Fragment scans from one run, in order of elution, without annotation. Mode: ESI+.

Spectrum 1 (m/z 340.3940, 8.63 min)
S, over 50%:
340.3946
W, up to 10%:
163.0785 171.9891 190.9069 199.1423 201.1656 261.8178 267.9619 321.1673 321.3134 326.1025 337.2495 338.2981 338.3476

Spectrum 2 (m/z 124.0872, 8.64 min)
S, over 50%:
124.0865
M, 10 to 50%:
124.0392
W, up to 10%:
123.0965

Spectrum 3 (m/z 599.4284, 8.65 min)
S, over 50%:
599.4289
M, 10 to 50%:
143.0904 165.1650 190.0947 195.1048 209.2184 222.1891 259.1964 345.2010 398.3714 437.3525 441.3709 453.9341 564.3892

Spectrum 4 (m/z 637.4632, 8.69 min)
S, over 50%:
635.4420 637.4607
M, 10 to 50%:
133.0843 173.1328 187.1488 211.0916 237.0502 241.2095 279.1935 414.2568 414.3701 458.1879 599.4279 635.3519

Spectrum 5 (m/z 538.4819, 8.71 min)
S, over 50%:
266.2478 520.4694 538.4769
M, 10 to 50%:
159.1151 226.7517 237.2321 249.2243 263.2412 264.2707 268.2652 284.2577 314.2669 330.8400 496.3015

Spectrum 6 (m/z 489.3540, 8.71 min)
S, over 50%:
489.3495
M, 10 to 50%:
125.0650 208.8848 233.1130 305.1291 336.7966 354.8131 361.1939 362.2013 366.1700 417.2478 442.2855 473.3258 487.3508

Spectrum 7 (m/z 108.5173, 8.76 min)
S, over 50%:
99.5141

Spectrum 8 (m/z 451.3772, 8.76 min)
S, over 50%:
107.0873 187.1186 189.1200 200.2022 216.9221 298.2898 317.1466 327.8203 346.0271 366.3602 429.8032 449.1895 449.3219 451.3742

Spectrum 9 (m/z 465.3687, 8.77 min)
S, over 50%:
465.3698
M, 10 to 50%:
97.0639 107.0882 116.0817 190.0287 192.1144 193.0827 209.1491 272.2120 350.8027 411.3523 430.3680 446.3879 463.3636

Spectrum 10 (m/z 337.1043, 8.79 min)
S, over 50%:
337.1075
M, 10 to 50%:
149.1260 162.9063 163.1474 171.1555 184.8845 206.9183 209.1232 226.2131 279.1199 300.1190 300.2602 321.2023 321.3128

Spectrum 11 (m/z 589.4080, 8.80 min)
S, over 50%:
589.4052
M, 10 to 50%:
333.1628 412.3607 474.3163 475.3097 499.0953 566.8940 587.4037 587.4451
W, up to 10%:
97.0639 252.0953 265.1669 317.1713 409.3507

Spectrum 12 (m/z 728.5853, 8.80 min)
S, over 50%:
227.2001 728.5840
M, 10 to 50%:
171.1388 177.1093 183.1990 193.1324 208.1670 217.2208 228.2028 293.1754 397.3614 561.4215 680.4563 726.5622

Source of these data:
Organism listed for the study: Homo sapiens
Mass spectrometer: maXis
Preparation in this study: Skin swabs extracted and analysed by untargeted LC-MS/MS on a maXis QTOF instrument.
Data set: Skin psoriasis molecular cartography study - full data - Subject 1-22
